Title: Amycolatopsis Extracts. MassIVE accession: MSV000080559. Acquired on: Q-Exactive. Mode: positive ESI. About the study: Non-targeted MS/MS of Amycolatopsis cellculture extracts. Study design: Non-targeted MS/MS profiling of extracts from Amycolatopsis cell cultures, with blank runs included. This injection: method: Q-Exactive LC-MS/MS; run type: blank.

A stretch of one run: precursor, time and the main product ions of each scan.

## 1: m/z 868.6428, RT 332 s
mz        rel_int
302.1509  999
204.1747  296
868.6426  158
222.1854  59

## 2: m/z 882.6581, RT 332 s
mz        rel_int
302.1510  999
204.1748  259
882.6582  172
222.1855  53
178.1590  39

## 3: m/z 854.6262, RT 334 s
mz        rel_int
302.1510  999
204.1748  293
854.6271  173
222.1856  59
274.1203  22

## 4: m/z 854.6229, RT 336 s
mz        rel_int
302.1510  999
204.1748  285
854.6277  185
222.1855  46

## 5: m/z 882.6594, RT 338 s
mz        rel_int
302.1512  999
204.1749  269
882.6587  181
222.1855  56
178.1591  41

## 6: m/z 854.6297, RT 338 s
mz        rel_int
302.1511  999
204.1748  284
854.6264  206
222.1857  60
178.1586  21

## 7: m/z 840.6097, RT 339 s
mz        rel_int
260.1044  999
162.1278  310
840.6105  145
180.1383  42
136.1122  30
304.1662  22

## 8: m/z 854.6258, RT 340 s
mz        rel_int
302.1511  999
204.1749  276
854.6272  163
222.1850  62
178.1587  30

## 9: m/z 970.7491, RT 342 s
mz        rel_int
304.1665  999
260.1049  546
206.1904  513
376.2249  461
163.1358  390
898.6882  297
162.1278  240
970.7435  166
135.1042  87
224.2018  44
136.1119  38
208.2067  37
278.2488  28
158.1068  27
595.5331  27
528.9144  25
292.0674  25
447.5046  24
88.1120   24
164.1445  24
224.2522  22

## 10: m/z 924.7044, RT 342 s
mz        rel_int
358.2144  999
924.7037  220
260.2366  146
217.1957  145
356.1981  98
357.2018  97
163.1479  72
278.2477  35
260.1037  34
358.1711  34
133.1017  32
259.2247  25
162.1279  25
147.1168  24
258.2198  24
121.1009  23
196.0716  20

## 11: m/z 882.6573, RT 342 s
mz        rel_int
302.1510  999
204.1747  264
882.6588  162
222.1854  57
178.1591  43

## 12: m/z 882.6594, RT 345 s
mz        rel_int
302.1510  999
204.1748  298
882.6586  190
222.1852  50
178.1591  46
125.0003  22

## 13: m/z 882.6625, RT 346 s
mz        rel_int
302.1511  999
204.1747  267
882.6583  203
222.1852  50
178.1590  37

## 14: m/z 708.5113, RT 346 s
mz        rel_int
495.2660  999
607.3914  598
551.3286  562
663.4541  540
439.2035  538
383.1409  253
327.0777  87

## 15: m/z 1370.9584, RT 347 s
mz        rel_int
495.2658  999
663.4539  786
551.3286  565
607.3912  520
439.2033  413
383.1407  142
708.5115  78
327.0774  29

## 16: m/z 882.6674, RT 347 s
mz        rel_int
302.1512  999
204.1749  252
882.6586  182
222.1859  55
178.1592  46

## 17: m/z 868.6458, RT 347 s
mz        rel_int
302.1512  999
204.1749  304
868.6431  169
222.1855  54

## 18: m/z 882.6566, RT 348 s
mz        rel_int
302.1511  999
204.1748  299
882.6589  161
178.1588  51
222.1862  50

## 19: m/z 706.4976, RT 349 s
mz        rel_int
495.2660  999
439.2034  554
607.3917  535
551.3287  530
663.4543  344
383.1410  290
327.0779  96
497.2724  21

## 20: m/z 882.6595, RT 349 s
mz        rel_int
302.1512  999
204.1750  250
882.6603  208
222.1849  49
178.1593  45
125.0003  21

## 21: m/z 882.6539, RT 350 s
mz        rel_int
302.1510  999
204.1749  297
882.6583  184
222.1856  54
178.1589  43

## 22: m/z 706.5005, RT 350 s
mz        rel_int
495.2658  999
551.3287  549
607.3917  511
439.2036  503
663.4542  388
383.1409  244
327.0775  79
496.2703  22
609.4002  22
497.2739  20

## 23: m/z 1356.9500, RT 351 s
mz        rel_int
495.2661  999
663.4540  954
607.3922  530
551.3270  482
439.2035  477
553.4822  389
383.1406  110
694.4980  40
495.1964  40
552.5048  35
327.0783  35
706.2092  25
81.0699   23
217.0484  23
265.7395  23
274.9580  21

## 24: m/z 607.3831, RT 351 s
mz        rel_int
495.2659  999
439.2035  636
383.1412  458
551.3286  424
327.0781  365
607.3914  93

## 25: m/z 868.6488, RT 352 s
mz        rel_int
302.1511  999
204.1748  278
868.6428  186
222.1855  60

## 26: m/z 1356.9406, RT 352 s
mz        rel_int
495.2660  999
663.4547  723
551.3290  463
607.3917  442
439.2034  422
553.4828  265
383.1398  160
694.4986  34
327.0783  23

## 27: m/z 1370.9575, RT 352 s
mz        rel_int
495.2656  999
663.4537  833
551.3282  544
607.3911  504
439.2031  458
383.1407  154
708.5110  95
327.0773  39

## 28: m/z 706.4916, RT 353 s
mz        rel_int
495.2660  999
551.3286  532
439.2032  518
607.3911  512
663.4542  393
383.1406  239
327.0780  91
496.2678  32
497.2743  29
609.3954  25
665.4615  23

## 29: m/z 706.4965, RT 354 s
mz        rel_int
495.2658  999
607.3914  507
439.2035  500
551.3286  498
663.4545  397
383.1408  237
327.0768  79
497.2722  21

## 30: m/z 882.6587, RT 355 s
mz        rel_int
302.1511  999
204.1748  265
882.6600  182
222.1858  51
178.1592  45

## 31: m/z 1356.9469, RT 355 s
mz        rel_int
495.2659  999
663.4540  767
551.3278  495
439.2028  484
607.3904  478
553.4816  305
383.1407  157
694.4924  55
1116.5994 42
153.9618  37
327.0783  36
997.6587  36
109.0679  32
156.1176  30
97.1006   26

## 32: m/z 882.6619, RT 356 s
mz        rel_int
302.1511  999
204.1748  265
882.6602  196
222.1852  53
178.1590  29

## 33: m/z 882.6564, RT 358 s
mz        rel_int
302.1510  999
204.1748  292
882.6591  193
222.1853  66
178.1590  49

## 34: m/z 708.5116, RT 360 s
mz        rel_int
495.2661  999
607.3915  608
551.3289  574
663.4543  545
439.2035  503
383.1409  235
327.0775  87
567.4988  23

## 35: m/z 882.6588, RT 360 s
mz        rel_int
302.1512  999
204.1749  265
882.6592  184
222.1855  53
178.1591  42

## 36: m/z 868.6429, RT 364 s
mz        rel_int
302.1512  999
204.1749  268
868.6431  171
222.1856  58

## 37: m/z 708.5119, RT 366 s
mz        rel_int
495.2660  999
607.3916  549
551.3289  532
439.2036  476
663.4538  443
383.1412  233
327.0772  74
567.4974  73
263.1646  27

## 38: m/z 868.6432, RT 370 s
mz        rel_int
302.1511  999
204.1749  305
868.6428  175
222.1853  60
215.0704  30
213.0546  30

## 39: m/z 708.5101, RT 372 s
mz        rel_int
495.2656  999
551.3290  548
607.3919  519
439.2039  488
663.4547  482
383.1415  212
567.4991  123
327.0787  53
81.0700   25
95.0856   22

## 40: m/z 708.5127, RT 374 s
mz        rel_int
495.2664  999
551.3285  588
439.2039  583
663.4537  570
607.3926  539
383.1418  235
567.4975  87
327.0775  66
109.1017  34
439.1484  33
495.3387  33
83.0856   24
383.1854  24
81.0701   24
95.0854   20

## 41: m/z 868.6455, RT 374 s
mz        rel_int
302.1510  999
204.1748  303
868.6436  173
215.0705  59
222.1856  55
213.0544  40

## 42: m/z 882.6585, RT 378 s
mz        rel_int
302.1511  999
204.1748  267
882.6589  191
222.1854  56
178.1597  43

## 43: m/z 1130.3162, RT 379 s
mz        rel_int
299.0615  999
239.0950  878
91.0574   830
355.0701  778
167.0557  650
225.0430  647
359.0291  640
300.0614  364
285.0090  348
356.0699  325
429.0884  315
221.0845  271
360.0267  260
149.0451  256
240.0954  251
357.0676  237
431.0893  213
361.0255  210
301.0578  206
430.0880  181
344.9775  160
226.0443  139

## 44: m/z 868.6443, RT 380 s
mz        rel_int
302.1511  999
204.1748  276
868.6428  167
222.1854  54
215.0706  51
213.0547  30

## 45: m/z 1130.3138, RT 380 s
mz        rel_int
299.0616  999
91.0575   973
239.0952  939
355.0704  863
359.0288  680
167.0555  623
225.0434  577
285.0084  356
429.0891  317
356.0712  312
221.0845  291
149.0448  273
300.0626  270
301.0593  217
357.0657  213
361.0264  210
240.0959  207
360.0314  201
430.0911  159
241.0922  149
431.0864  144
344.9761  134

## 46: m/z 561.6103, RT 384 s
mz        rel_int
561.6077  999
337.2637  380
282.3150  144
225.1275  66
224.1187  53
533.4561  52
169.0762  49
85.1014   35
134.0717  18
109.1013  17
182.0844  16
95.0853   16
106.0655  14
309.3269  13
431.0986  10
463.9382  9
187.8094  9
193.9780  9
97.1007   8
127.9837  8

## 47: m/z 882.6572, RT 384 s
mz        rel_int
302.1510  999
204.1749  301
882.6572  181
222.1854  64
178.1592  44

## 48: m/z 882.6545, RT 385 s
mz        rel_int
302.1510  999
204.1747  260
882.6581  185
222.1859  51
178.1590  41
124.9999  21

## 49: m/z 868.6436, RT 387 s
mz        rel_int
302.1510  999
204.1748  322
868.6418  154
215.0697  65
222.1856  52
213.0545  44
109.1011  28
81.0699   25
95.0856   23
178.1596  22

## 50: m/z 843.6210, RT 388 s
mz        rel_int
843.6207  999
263.0683  481
539.3500  251
645.5583  242
825.6146  176
627.5511  60
697.3271  49
115.0756  46
693.2546  45
141.8438  42
93.9322   39
153.9147  39

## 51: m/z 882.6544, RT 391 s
mz        rel_int
302.1512  999
204.1748  264
882.6573  219
222.1855  56
178.1593  46

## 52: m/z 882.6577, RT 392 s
mz        rel_int
302.1512  999
204.1747  256
882.6580  209
178.1586  52
222.1855  49

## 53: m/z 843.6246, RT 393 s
mz        rel_int
843.6245  999
263.0675  516
825.6155  294
645.5575  226
539.3445  71
117.0907  50
224.0463  44
226.0470  41

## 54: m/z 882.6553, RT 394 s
mz        rel_int
302.1511  999
204.1748  257
882.6595  172
222.1859  73
178.1591  39

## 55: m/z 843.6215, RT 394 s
mz        rel_int
843.6198  999
263.0666  444
825.6108  259
539.3494  149
645.5576  148
607.4089  75
651.6189  50
223.0364  45
195.0341  44
687.3137  42
304.1681  42
501.3148  40

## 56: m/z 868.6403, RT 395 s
mz        rel_int
302.1511  999
204.1749  266
868.6414  168
222.1854  62
215.0706  40
213.0553  32

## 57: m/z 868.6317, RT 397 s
mz        rel_int
302.1512  999
204.1750  326
868.6436  198
215.0700  66
222.1855  65
95.0857   35
109.1014  31
213.0549  28

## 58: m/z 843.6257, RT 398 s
mz        rel_int
843.6183  999
263.0678  461
825.6163  240
645.5567  162
539.3502  93
607.4204  60
161.9833  45
148.0702  45
85.8849   40
120.9143  40

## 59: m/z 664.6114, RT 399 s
mz        rel_int
311.2938  999
309.2781  695
237.1122  499
209.1171  414
283.1741  160
496.2691  158
89.0598   141
293.1740  110
133.0859  106
440.2052  105
552.3311  105
489.3913  88
563.4679  77
608.3917  70
495.2654  70
83.0856   39
265.1798  36
81.0701   35
384.1447  34
439.2069  33
447.3476  32
181.0494  31

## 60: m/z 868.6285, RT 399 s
mz        rel_int
302.1509  999
204.1750  270
222.1859  63
85.1011   23

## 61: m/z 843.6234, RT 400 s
mz        rel_int
843.6221  999
263.0681  477
825.6179  230
645.5575  210
487.3178  119
539.3544  96
607.4113  61
569.5206  41
520.8079  38
725.0424  36
156.1008  36
477.4367  33
112.9209  32
494.7899  32

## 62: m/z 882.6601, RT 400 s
mz        rel_int
302.1511  999
204.1748  250
882.6572  190
178.1591  28
222.1852  22

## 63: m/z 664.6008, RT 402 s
mz        rel_int
237.1123  999
209.1173  831
311.2938  717
309.2782  571
89.0598   229
293.1743  222
283.1742  153
489.3922  152
563.4658  123
496.2689  121
552.3303  114
608.3944  92
133.0861  54
507.4026  52
149.0964  47
219.1011  45
153.0550  45
191.1064  41
181.0497  40
265.1799  40
83.0856   37
95.0857   34
